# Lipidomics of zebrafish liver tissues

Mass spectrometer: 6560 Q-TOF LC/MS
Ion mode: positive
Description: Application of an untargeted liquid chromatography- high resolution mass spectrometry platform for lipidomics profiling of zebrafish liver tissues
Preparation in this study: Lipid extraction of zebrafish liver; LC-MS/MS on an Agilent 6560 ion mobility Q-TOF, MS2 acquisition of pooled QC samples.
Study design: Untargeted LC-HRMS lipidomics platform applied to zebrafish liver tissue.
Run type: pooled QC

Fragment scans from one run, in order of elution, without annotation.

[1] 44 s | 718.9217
89.0585   43, 99.0414   34, 117.0935   11, 133.0857   100, 177.1138   52, 238.8545   9, 261.1285   20, 284.1793   41, 287.1530   11, 305.1559   29, 428.9595   23, 481.2560   35, 525.2882   29, 609.3052   19, 610.3226   9

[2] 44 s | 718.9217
64.9788   27, 89.0591   100, 269.1430   64, 349.1869   58, 481.2621   45, 525.2942   16, 552.7801   29, 677.3629   28, 677.8585   27, 683.3898   27, 688.8547   39, 710.3956   19, 710.8909   65

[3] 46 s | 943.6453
379.1745   7, 743.8553   18, 943.6357   100

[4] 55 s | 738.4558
87.0426   15, 89.0598   10, 90.0632   8, 331.1729   7, 415.2546   6, 429.9898   22, 652.8383   6, 655.8877   5, 662.4989   7, 674.2168   19, 679.5080   66, 679.7252   8, 680.5132   100, 682.8482   5, 710.4215   4, 718.4516   17, 718.4800   12

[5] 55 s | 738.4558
133.0795   5, 175.0976   6, 176.9965   3, 371.2313   16, 388.2531   3, 415.2532   22, 507.2722   7, 633.3847   5, 679.5057   30, 680.5140   100, 681.5206   17, 729.9330   7, 730.4393   17, 730.9571   23

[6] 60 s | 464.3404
81.0703   9, 100.0735   9, 210.1454   6, 235.1217   6, 279.2076   10, 344.9062   4, 392.2874   13, 400.7964   6, 401.2931   6, 429.1172   3, 455.3315   11, 455.8289   9, 464.3348   100

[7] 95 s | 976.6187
508.2948   100, 859.1835   7, 896.9889   13, 900.3297   4

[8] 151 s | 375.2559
80.9488   5, 125.0693   8, 209.1284   11, 219.1123   4, 274.1855   3, 275.1756   14, 292.2001   35, 293.1859   37, 302.1860   100, 343.8558   4, 358.2487   14

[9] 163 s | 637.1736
61.0395   11, 69.0692   4, 89.0608   17, 97.0628   5, 480.4295   5, 563.2652   6, 577.1324   17, 621.1586   100

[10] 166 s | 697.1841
71.0498   13, 94.0374   31, 120.9672   11, 121.0509   100, 161.0940   19, 177.1066   14, 229.1389   25, 253.1411   9, 265.1544   11

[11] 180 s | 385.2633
80.9475   9, 86.0975   32, 111.0432   26, 115.0725   14, 119.0879   21, 133.0642   100, 137.0572   20, 139.0716   50, 222.0701   24, 259.1275   26, 330.1240   31, 333.2714   20, 349.2467   22

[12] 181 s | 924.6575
133.0852   14, 221.1386   20, 233.1744   11, 456.0764   9, 630.4362   15, 705.4537   8, 920.8292   4, 924.6469   100

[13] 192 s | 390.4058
106.9781   7, 118.9681   30, 149.0431   63, 159.0382   18, 199.1463   24, 207.0298   35, 208.0283   18, 209.0336   30, 223.0626   100, 224.0662   32, 225.0594   27, 246.0409   21, 265.0168   20, 281.0537   26, 282.0502   47, 299.0800   8, 314.2397   12, 319.1235   10, 341.2234   11, 372.1590   10, 373.0743   16, 374.0047   12

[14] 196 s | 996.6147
87.0424   53, 89.0606   19, 216.9920   13, 225.1273   17, 251.1426   34, 329.1849   61, 429.2468   20, 590.3195   100, 630.2475   35, 727.4047   18

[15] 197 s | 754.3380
104.1036   5, 397.2428   20, 476.3841   10, 531.2465   18, 580.3969   5, 590.3220   100, 591.2003   29, 591.3270   30, 621.4872   4, 734.4271   6, 737.4975   6

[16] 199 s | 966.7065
89.0602   41, 89.1160   26, 177.1111   41, 215.1295   100, 219.1221   55, 419.2434   43, 474.3067   51, 570.2460   38, 592.3224   19, 949.6547   88

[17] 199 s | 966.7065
87.0424   34, 89.0580   31, 635.3359   16, 767.4581   23, 801.8638   11, 871.1583   16, 961.2380   13, 966.6926   100

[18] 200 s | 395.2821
79.0558   7, 85.1032   11, 89.0589   28, 109.0993   10, 133.0858   15, 239.1487   100, 319.2432   3, 379.3044   51, 395.2775   80

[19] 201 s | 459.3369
85.0626   57, 91.0499   57, 134.0922   42, 157.0974   25, 166.0891   93, 195.0766   100, 237.1426   24, 295.1481   86, 385.2232   52

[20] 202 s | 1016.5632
73.0644   48, 113.0487   32, 173.0945   32, 177.1467   10, 189.0865   18, 191.1075   24, 209.1197   34, 210.7622   22, 227.1262   14, 269.1655   13, 285.1458   18, 325.1801   100, 457.2381   14, 458.2396   13, 496.3237   38, 553.2532   17, 590.3266   9, 702.3665   15, 741.3787   34, 759.3835   22, 904.4911   12, 927.4622   16

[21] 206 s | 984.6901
160.0819   18, 243.2321   11, 355.2343   5, 440.9943   9, 613.4636   16, 667.4461   14, 884.0502   9, 984.6813   100

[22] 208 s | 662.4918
71.0831   66, 89.0590   42, 177.1097   43, 203.1292   91, 229.2167   21, 341.3051   19, 390.1454   13, 417.2496   65, 437.2278   44, 438.2338   24, 460.2971   33, 542.3193   100, 627.4629   14

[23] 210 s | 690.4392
146.9775   20, 259.1687   52, 307.0295   8, 401.2151   9, 505.3587   6, 543.2910   9, 592.3378   12, 609.3488   17, 631.3376   14, 690.4334   100

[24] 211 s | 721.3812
91.0553   19, 104.1076   11, 219.0992   37, 352.1412   26, 401.0302   8, 573.2689   13, 721.3748   100

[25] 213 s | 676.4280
87.0999   21, 184.0721   100, 299.2598   30, 369.2629   9, 613.3666   28, 619.4179   13, 658.4626   12

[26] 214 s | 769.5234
117.0894   6, 184.0747   7, 248.1638   4, 259.0196   11, 308.0318   10, 361.2802   4, 367.1726   4, 438.1945   6, 485.2652   19, 518.3259   12, 544.3385   100, 568.3274   11, 587.2344   6, 664.2169   6, 769.5250   11

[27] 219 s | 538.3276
209.1173   59, 281.1718   100, 314.2709   18, 397.2934   85, 479.2274   5

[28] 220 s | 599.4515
86.0977   10, 104.1071   92, 203.0077   11, 298.9101   6, 314.3387   3, 371.2323   7, 383.2733   5, 437.2005   47, 459.2502   83, 516.1718   7, 518.3240   100, 540.2839   5

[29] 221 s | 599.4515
86.0974   9, 104.1066   32, 110.1039   9, 223.0583   4, 437.2041   11, 459.2476   3, 494.0656   4, 518.3235   100, 540.2995   8, 599.4457   10

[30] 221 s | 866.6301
117.0883   12, 437.2087   8, 453.2090   13, 459.2448   7, 784.2272   12, 866.6222   100

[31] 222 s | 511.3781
87.1096   44, 104.1056   91, 177.1137   13, 184.0587   40, 255.2309   26, 346.3316   56, 388.3214   54, 450.2896   70, 451.2924   36, 459.3727   27, 464.2426   34, 467.2878   41, 468.2958   66, 469.2879   25, 511.3848   100

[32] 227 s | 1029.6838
104.1046   11, 466.3004   3, 485.2691   4, 509.3342   19, 544.3373   100, 550.3730   7, 567.3558   6

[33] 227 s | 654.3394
300.9377   5, 344.1753   20, 347.2782   16, 461.9466   15, 469.1041   6, 525.1830   35, 573.4356   53, 581.2391   70, 595.3005   47, 637.3022   100

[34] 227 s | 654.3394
169.0478   7, 184.0698   5, 223.0626   14, 281.0527   8, 531.2391   8, 581.2291   13, 597.3334   16, 637.3068   100, 638.3111   13

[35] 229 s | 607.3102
104.1074   18, 115.0730   20, 181.0855   15, 184.0748   20, 185.1183   20, 290.2358   13, 307.2642   22, 474.2482   7, 546.2502   100, 547.2772   36, 607.3035   22

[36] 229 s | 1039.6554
167.9790   82, 473.2633   31, 487.3521   72, 530.4001   23, 531.3129   100, 532.3369   73, 544.3358   45, 552.3801   88, 844.5460   61, 978.5836   82, 1037.6287   27

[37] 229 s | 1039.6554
104.1068   29, 470.2591   11, 531.3120   48, 532.3359   21, 533.2019   6, 553.3907   8, 1021.6261   3, 1037.5862   10, 1039.6442   100

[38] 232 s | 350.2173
87.0424   26, 89.0575   47, 97.1025   66, 104.9931   51, 133.0849   100, 171.1208   81, 188.1103   49, 223.0870   56

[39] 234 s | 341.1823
91.0506   18, 172.1155   15, 253.1014   4, 258.1865   17, 277.2094   29, 341.1806   100

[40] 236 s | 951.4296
702.4566   17, 760.4341   20, 870.4304   7, 876.5317   9, 951.4264   100

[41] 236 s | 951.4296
375.2062   7, 415.1626   6, 487.3453   10, 535.4037   9, 563.3049   4, 638.7105   9, 916.6425   3, 923.2155   32, 936.0560   6, 951.4198   100

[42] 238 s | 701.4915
184.0712   20, 282.1495   16, 347.1954   100, 348.1985   5, 359.1426   23, 401.2703   4, 475.3462   5, 516.3373   11, 519.4008   16, 598.4274   6, 624.3296   19, 641.1771   17, 642.3533   10, 643.3863   22, 701.4904   75

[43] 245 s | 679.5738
165.0881   20, 175.1445   6, 184.0735   100, 255.1695   9, 496.3508   16, 622.3718   22, 661.5496   15

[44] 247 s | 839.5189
373.2109   94, 445.0095   93, 656.4521   89, 779.7748   100, 808.4059   14

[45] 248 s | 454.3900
62.0600   19, 101.0727   9, 169.0482   5, 210.0820   5, 259.1548   4, 373.2113   100, 454.3869   14

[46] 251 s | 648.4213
181.0821   15, 184.0720   84, 228.1619   15, 268.9972   12, 298.3453   18, 299.1928   16, 339.2934   11, 364.1471   16, 373.2109   100, 546.3450   31, 547.3519   6, 563.3145   13, 589.2635   10, 613.4093   10, 648.4163   13

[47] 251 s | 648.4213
111.0799   28, 183.1858   28, 184.0695   15, 259.1998   11, 267.1562   12, 373.2112   57, 490.5932   6, 572.3578   3, 648.4199   100

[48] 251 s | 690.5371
184.0750   44, 480.3458   40, 518.3455   43, 546.3557   22, 547.3491   23, 547.3793   41, 549.3519   100

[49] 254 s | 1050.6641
104.1042   14, 488.2835   6, 527.3760   5, 546.3585   22, 547.3594   10, 743.4589   16, 1050.6536   100

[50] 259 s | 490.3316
87.0443   20, 104.9926   31, 137.0825   8, 186.9940   7, 189.0729   5, 206.1487   4, 221.1732   16, 227.1412   5, 249.1719   8, 250.1779   100, 266.1721   13, 274.1498   9, 297.1280   9, 303.1771   8, 309.1653   7, 326.2129   5, 362.3115   3, 413.3511   5, 454.2233   5

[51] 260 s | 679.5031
62.9833   18, 135.0779   7, 241.1058   10, 294.2399   13, 294.9503   15, 301.1613   15, 327.2194   9, 349.2104   100, 353.2684   9, 377.2342   13, 477.2312   7, 648.4525   5, 661.5056   7, 662.4427   9, 679.5115   37

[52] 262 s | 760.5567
87.0169   28, 222.1853   21, 251.0990   7, 288.1545   7, 295.2300   14, 375.2279   100, 375.2986   4, 376.2323   10, 408.3094   23, 675.4259   10, 680.3582   7, 760.5662   18

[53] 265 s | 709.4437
94.0233   16, 104.9891   12, 257.2242   16, 266.1729   4, 325.2110   98, 364.3017   13, 408.2996   5, 466.3260   11, 569.3840   12, 619.5389   6, 620.5432   13, 638.5496   52, 639.1590   10, 656.5686   100, 666.1083   8, 674.5814   7, 699.9472   13, 709.4355   64

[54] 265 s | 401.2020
131.0766   28, 135.0793   100, 184.0710   90, 327.2316   88, 344.1165   100

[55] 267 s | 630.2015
73.0468   19, 223.0628   35, 224.0640   12, 225.0618   14, 266.9991   13, 268.9952   10, 281.0513   24, 282.0524   6, 283.0487   11, 297.0818   8, 299.0810   8, 341.0155   16, 343.0153   18, 355.0695   41, 356.0697   41, 357.0677   100, 358.0692   17, 371.1003   14, 372.1035   11, 373.1035   24, 429.0870   7, 431.0847   19

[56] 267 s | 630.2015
223.0626   36, 224.0639   13, 225.0614   18, 268.9961   6, 281.0507   5, 282.0493   6, 283.0518   4, 297.0798   6, 299.0828   8, 341.0157   5, 343.0144   5, 355.0704   41, 356.0704   21, 357.0679   51, 358.0682   7, 371.1009   57, 372.1013   39, 373.1000   100, 374.0992   18, 431.0884   22, 445.1208   5, 447.1182   26

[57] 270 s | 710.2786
100.1115   100, 186.0743   8, 202.1102   10, 250.1726   16, 325.1271   34, 325.2095   19, 407.2495   36, 522.2733   6, 537.0217   6, 652.1598   8, 656.5797   11

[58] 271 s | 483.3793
81.0187   8, 89.0595   38, 98.0583   19, 98.0723   25, 133.0843   54, 134.0878   20, 135.0836   52, 151.0942   25, 173.0944   4, 227.0822   100, 294.1324   25, 327.2040   21, 339.2881   22, 401.2865   25

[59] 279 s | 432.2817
73.0637   100, 111.0806   15, 128.1417   14, 175.1110   72, 176.1178   5, 308.1762   18, 341.2987   10, 345.1576   14

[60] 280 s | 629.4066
73.0464   100, 195.0388   11, 199.0211   34, 231.1321   15, 239.1275   20, 267.9985   21, 281.0531   30, 302.2115   11, 311.1979   37, 342.0204   30, 350.3002   15, 351.2187   45, 351.4254   11, 355.0706   33, 356.0692   55, 357.0736   37, 371.0993   26, 373.1033   22, 430.0906   27, 431.0882   28, 453.3731   20, 629.4136   49

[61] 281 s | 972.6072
575.4045   11, 592.2297   7, 859.4501   4, 938.5905   10, 954.5780   7, 965.0231   8, 972.5934   100

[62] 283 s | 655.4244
73.0469   40, 80.9489   15, 107.0912   15, 119.0831   23, 137.0583   23, 147.0663   17, 226.1092   9, 242.1867   6, 301.2161   29, 311.2960   9, 356.0699   28, 373.1757   17, 377.2398   100, 377.2907   4, 465.2852   9, 595.3492   11, 655.4162   33

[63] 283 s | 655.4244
98.0585   15, 193.0822   15, 229.0768   14, 267.0223   7, 290.1728   9, 343.0174   14, 377.1510   16, 377.2434   47, 377.3068   30, 402.9741   5, 473.1972   15, 573.4203   11, 637.0872   16, 655.4156   100
